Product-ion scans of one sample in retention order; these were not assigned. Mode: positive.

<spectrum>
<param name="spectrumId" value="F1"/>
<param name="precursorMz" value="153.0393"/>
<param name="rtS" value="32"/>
<MZ>104.0970 107.0002 110.0336 113.0163 135.0635 136.0103 138.0206 139.9646 145.0117 153.0397</MZ>
<h>10 8 23 7 7 5 10 8 7 100</h>
</spectrum>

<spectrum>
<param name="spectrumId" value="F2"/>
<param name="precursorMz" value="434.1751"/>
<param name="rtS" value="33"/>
<MZ>132.0025 151.0851 159.0638 163.0404 169.0963 170.0949 173.0796 174.8307 185.0979 201.0625 207.0227 208.0211 272.1161 272.1459 292.9791 297.1854 306.1127 334.9745 347.1519 369.2675 397.0621 432.1653</MZ>
<h>27 28 41 26 100 39 24 31 24 40 37 37 30 25 25 24 24 24 31 30 24 37</h>
</spectrum>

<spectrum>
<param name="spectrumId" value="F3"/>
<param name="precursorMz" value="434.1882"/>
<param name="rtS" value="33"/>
<MZ>126.0507 127.0862 155.1211 158.0662 169.0964 176.0771 183.1131 201.0720 213.1864 248.8952 257.0782 289.1601 306.1279 321.0401 358.6530 371.2063 392.1820 412.9522 416.1767 417.1898 418.1612 434.1882</MZ>
<h>6 8 6 6 16 6 5 11 4 4 5 8 5 5 5 5 6 4 5 5 6 100</h>
</spectrum>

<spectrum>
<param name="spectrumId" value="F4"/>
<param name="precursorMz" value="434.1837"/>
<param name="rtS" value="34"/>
<MZ>127.0851 129.1023 146.1582 159.0626 169.0919 181.0602 182.1253 201.0741 215.0207 256.0552 266.0988 272.1524 288.0103 300.1033 315.0799 323.1591 347.1606 390.1803 392.1720 394.1799 416.1790 417.1578</MZ>
<h>95 38 38 100 74 38 45 72 49 42 36 44 68 40 37 47 37 45 56 41 60 38</h>
</spectrum>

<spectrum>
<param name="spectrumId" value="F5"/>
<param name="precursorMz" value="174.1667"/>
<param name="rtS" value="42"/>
<MZ>86.0949 100.0724 103.1211 130.0832 138.9496 138.9629 150.0120 151.0313 154.1614 154.8741 156.1386 157.1425 163.0508 174.1634</MZ>
<h>100 7 11 24 8 9 31 10 6 11 65 19 9 37</h>
</spectrum>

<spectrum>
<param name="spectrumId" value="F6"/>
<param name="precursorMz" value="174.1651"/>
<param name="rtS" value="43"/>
<MZ>86.0954 87.1017 93.0323 100.0747 109.0628 136.9301 143.0612 150.0000 155.1050 156.1369 157.1396 174.1682</MZ>
<h>100 24 10 13 13 12 13 18 8 100 15 58</h>
</spectrum>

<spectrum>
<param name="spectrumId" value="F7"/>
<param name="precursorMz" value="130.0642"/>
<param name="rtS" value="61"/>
<MZ>84.9581 109.0223 118.9427 119.9642 130.0645</MZ>
<h>10 9 5 10 100</h>
</spectrum>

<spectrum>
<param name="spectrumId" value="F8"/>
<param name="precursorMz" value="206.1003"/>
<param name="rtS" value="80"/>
<MZ>117.0536 118.0642 129.0566 143.0693 144.0766 145.0831 146.0580 147.0654 149.1321 159.0865 160.0717 161.9692 170.0606 177.0461 177.8991 181.0158 187.0062 188.0462 188.0705 188.1150 189.0721 190.9975</MZ>
<h>4 11 3 5 19 6 60 8 3 9 4 4 8 4 5 5 3 9 100 5 18 3</h>
</spectrum>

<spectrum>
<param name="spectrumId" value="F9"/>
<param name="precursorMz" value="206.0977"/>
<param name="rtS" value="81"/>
<MZ>109.1023 117.0576 118.0624 130.0961 132.0770 142.0684 143.0718 144.0755 146.0578 147.0507 155.0557 159.0901 159.9866 160.0966 168.0624 170.0612 172.0369 181.9434 188.0697 189.0712 195.0406 206.1008</MZ>
<h>2 2 7 3 3 2 4 6 49 2 2 7 3 2 2 3 2 2 100 14 2 3</h>
</spectrum>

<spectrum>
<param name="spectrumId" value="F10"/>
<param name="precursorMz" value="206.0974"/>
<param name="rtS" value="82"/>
<MZ>98.9728 117.0649 118.0637 129.0573 130.0660 132.0784 142.0635 143.0696 143.9936 144.0811 145.0820 146.0583 147.0598 148.1317 159.0900 160.0818 161.0681 166.0943 170.0596 184.9715 188.0699 189.0728</MZ>
<h>2 4 21 2 2 11 2 5 1 10 4 55 4 1 14 3 3 2 4 1 100 12</h>
</spectrum>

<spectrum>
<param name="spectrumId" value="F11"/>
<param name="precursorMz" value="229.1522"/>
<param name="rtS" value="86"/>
<MZ>74.9506 86.0904 101.0542 112.0473 121.9729 122.0925 132.1028 136.1107 136.9462 148.1098 156.0372 159.0745 166.1213 174.8978 181.9529 184.1334 185.1343 194.1131 211.1266 212.1250 215.0943 229.1534</MZ>
<h>6 6 7 6 8 10 6 7 8 10 10 8 46 6 6 100 10 17 7 7 7 6</h>
</spectrum>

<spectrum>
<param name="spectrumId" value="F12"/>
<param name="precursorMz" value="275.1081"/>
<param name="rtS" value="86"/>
<MZ>84.9590 97.0427 98.9783 126.0508 144.9588 157.0973 172.0988 177.0082 177.1388 187.0567 192.9969 208.0471 214.8333 232.9998 233.1062 256.0806 257.9681 266.0394 275.1100</MZ>
<h>4 4 6 5 4 8 3 5 4 4 4 4 3 6 3 3 4 3 100</h>
</spectrum>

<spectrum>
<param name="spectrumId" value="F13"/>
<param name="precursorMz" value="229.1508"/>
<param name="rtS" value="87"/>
<MZ>86.0943 116.0673 117.0919 138.1243 154.9600 155.1048 165.0540 166.1184 175.1141 175.1446 184.1323 190.9345 194.1312 196.0790 214.9772 215.0963 218.9897 224.0338 227.1135 229.1536</MZ>
<h>11 25 11 12 10 11 14 36 15 17 100 10 13 12 13 15 9 7 14 13</h>
</spectrum>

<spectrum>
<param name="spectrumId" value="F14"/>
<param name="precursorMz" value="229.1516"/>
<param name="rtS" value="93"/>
<MZ>86.0948 116.0691 118.0889 119.9495 128.9460 133.0610 148.0845 158.0229 166.1236 167.1300 169.0486 172.9498 184.1331 185.1385 200.9159 211.1412 215.0561 229.1489</MZ>
<h>48 34 8 6 13 6 7 8 45 10 8 10 100 17 7 8 10 15</h>
</spectrum>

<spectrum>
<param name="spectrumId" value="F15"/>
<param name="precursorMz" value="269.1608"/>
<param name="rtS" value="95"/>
<MZ>89.0579 103.0379 128.9515 131.0666 133.0679 133.0933 138.0564 190.9079 191.0653 191.0923 192.0553 195.1085 196.0142 211.1384 229.2193 235.1180 236.1179 244.9637 253.1227 263.0397 264.7972 267.1343</MZ>
<h>7 15 6 8 5 8 12 7 8 7 7 9 4 6 6 100 5 8 12 7 5 4</h>
</spectrum>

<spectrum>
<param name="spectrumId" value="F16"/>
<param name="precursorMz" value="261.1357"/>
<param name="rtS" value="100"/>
<MZ>86.0925 132.0959 146.0784 152.9200 160.0806 178.0579 181.0521 197.9917 203.1092 225.0553 227.0278 231.0209 236.9934 238.9580 242.0882 243.1575 244.0730 254.9325</MZ>
<h>100 68 50 52 61 55 32 61 55 47 37 34 58 77 37 42 52 53</h>
</spectrum>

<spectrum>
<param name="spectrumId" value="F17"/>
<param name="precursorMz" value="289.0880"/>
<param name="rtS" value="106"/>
<MZ>125.0610 149.0594 151.0275 187.9549 195.0517 198.0387 202.0631 217.0379 221.0662 222.8912 231.0443 231.0865 233.0600 247.0605 253.0870 275.1148 276.8568 289.0883</MZ>
<h>8 4 5 8 7 3 5 7 5 4 6 9 5 6 6 8 3 100</h>
</spectrum>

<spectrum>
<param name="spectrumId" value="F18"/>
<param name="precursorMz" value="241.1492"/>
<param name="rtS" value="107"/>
<MZ>89.0582 90.0611 91.0621 101.0560 107.0644 133.0840 134.0877 135.0895 151.0953 152.0981 178.1134 189.0895 193.0560 195.1224 196.1195 206.0127 206.9354 210.9236 219.0412 232.0763 239.1476 241.1505</MZ>
<h>100 54 7 6 7 40 41 7 13 12 28 5 5 7 8 5 6 5 6 7 26 19</h>
</spectrum>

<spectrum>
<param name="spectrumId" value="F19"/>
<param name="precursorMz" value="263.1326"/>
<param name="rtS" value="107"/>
<MZ>81.0678 94.0565 95.0611 100.9898 174.9908 177.0461 197.9742 213.8885 215.0164 220.1124 229.1302 231.1230 234.0375 241.1286 244.0603 244.1028 245.0915 257.2296 261.0776 261.1301</MZ>
<h>1 2 2 1 1 1 1 1 1 1 1 1 1 1 2 1 1 2 1 100</h>
</spectrum>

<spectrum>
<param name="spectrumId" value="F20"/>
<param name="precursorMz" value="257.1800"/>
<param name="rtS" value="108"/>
<MZ>89.0583 133.0845 151.0955 177.1104 195.1218 239.1479 240.1502 241.1522</MZ>
<h>24 26 3 7 2 100 8 2</h>
</spectrum>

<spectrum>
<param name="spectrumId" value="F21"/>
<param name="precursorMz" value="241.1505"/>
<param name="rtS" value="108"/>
<MZ>89.0581 90.0612 116.0642 125.1025 133.0842 134.0883 135.0924 151.0965 152.0938 168.0347 177.1115 178.1173 179.1111 194.0792 194.1251 195.1221 196.1204 208.0639 213.0079 217.9751 239.1423 241.1499</MZ>
<h>100 58 4 7 72 44 10 13 4 5 16 13 9 4 6 7 6 6 5 5 9 23</h>
</spectrum>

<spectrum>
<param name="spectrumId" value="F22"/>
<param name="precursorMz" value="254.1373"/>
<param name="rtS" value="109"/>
<MZ>87.0424 89.0581 103.0378 103.0737 107.0710 119.0661 121.0845 131.0680 133.0483 133.0847 147.0643 151.0936 175.0938 177.1104 191.0899 195.1252 197.1292 207.1205 235.1171 236.1295 239.1471 240.1503</MZ>
<h>9 31 35 5 3 3 8 7 2 40 5 4 2 6 2 3 2 22 9 2 100 3</h>
</spectrum>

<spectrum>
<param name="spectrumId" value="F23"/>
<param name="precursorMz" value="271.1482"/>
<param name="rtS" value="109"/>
<MZ>87.0424 89.0581 103.0371 103.0733 107.0668 119.0647 121.0855 122.0945 131.0686 133.0868 147.0638 151.0930 163.1032 195.1220 207.1199 208.1239 235.1188 236.1199 239.1490 253.1269 254.1300 255.1353</MZ>
<h>8 23 37 6 3 2 15 2 8 27 7 2 4 3 23 5 25 7 2 100 18 6</h>
</spectrum>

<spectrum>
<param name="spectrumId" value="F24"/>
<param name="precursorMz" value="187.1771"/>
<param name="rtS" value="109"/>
<MZ>86.0945 103.1216 130.0890 141.0982 144.9899 145.9295 162.9938 170.1537 181.9588 187.1801</MZ>
<h>30 10 6 7 4 8 7 37 8 100</h>
</spectrum>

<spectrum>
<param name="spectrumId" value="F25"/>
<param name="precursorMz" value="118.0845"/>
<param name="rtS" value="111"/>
<MZ>89.9981 90.0330 91.0499 115.0564 115.9542 118.0843</MZ>
<h>5 9 9 7 5 100</h>
</spectrum>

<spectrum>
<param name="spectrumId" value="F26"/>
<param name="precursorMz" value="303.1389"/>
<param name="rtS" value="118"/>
<MZ>133.0325 140.0685 155.0660 174.0905 178.0842 187.0887 189.1175 194.9726 222.8970 232.1246 236.9659 240.9859 253.1472 257.1920 278.8980 279.0865 281.1645 287.0686 297.0235 301.1412 301.1778 303.1411</MZ>
<h>8 10 9 9 7 7 7 7 7 9 10 10 9 9 6 7 7 9 7 15 10 100</h>
</spectrum>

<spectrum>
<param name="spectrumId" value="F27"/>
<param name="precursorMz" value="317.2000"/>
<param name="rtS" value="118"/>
<MZ>87.0419 89.0587 95.0845 98.0716 104.0413 113.0567 118.0938 129.0993 131.0673 164.0710 164.1010 175.0946 201.1194 219.1182 245.1405 263.1146 263.1496 264.1550 265.1935 281.1543 300.1133 300.2601</MZ>
<h>64 7 5 5 4 5 4 5 19 5 4 94 9 7 9 7 100 6 6 13 5 4</h>
</spectrum>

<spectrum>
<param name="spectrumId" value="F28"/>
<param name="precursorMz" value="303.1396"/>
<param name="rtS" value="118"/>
<MZ>110.0677 139.0462 155.9739 156.0776 158.0570 160.9918 200.0719 205.0725 208.0177 208.9835 210.9694 212.0896 213.0739 214.9013 217.0869 249.1115 266.0137 277.9835 281.0486 284.1298 289.0892 303.1385</MZ>
<h>10 9 9 13 9 10 8 12 11 10 12 11 15 11 12 9 12 9 13 7 15 100</h>
</spectrum>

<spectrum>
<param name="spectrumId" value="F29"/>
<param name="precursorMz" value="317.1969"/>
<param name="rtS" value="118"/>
<MZ>87.0424 88.0499 95.0460 131.0692 133.0817 140.0825 147.0958 151.1003 175.0553 175.0941 177.1061 203.0833 211.0879 219.1218 224.0055 240.0862 263.1489 264.1582 265.2000 281.1584 294.1479 298.1565</MZ>
<h>100 3 3 12 4 3 3 3 3 69 4 3 5 5 4 4 56 3 3 11 3 3</h>
</spectrum>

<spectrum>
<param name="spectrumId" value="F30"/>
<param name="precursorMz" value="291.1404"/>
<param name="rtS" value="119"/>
<MZ>113.0706 118.0658 121.0267 158.0539 184.0186 186.0029 200.8562 202.1107 213.0505 228.1166 228.1978 232.0725 237.1388 248.9668 259.1165 260.1179 261.1433 264.0822 273.0749 278.0157 289.0860 291.1389</MZ>
<h>9 7 6 6 7 7 6 8 10 10 6 8 6 9 13 8 6 7 10 9 6 100</h>
</spectrum>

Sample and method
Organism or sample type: Homo sapiens
Instrument: maXis
Study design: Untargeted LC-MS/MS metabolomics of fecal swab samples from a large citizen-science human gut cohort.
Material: feces
Extract: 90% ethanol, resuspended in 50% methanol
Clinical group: healthy
Title: AmericanGut3K dataset
Tags: Fecal
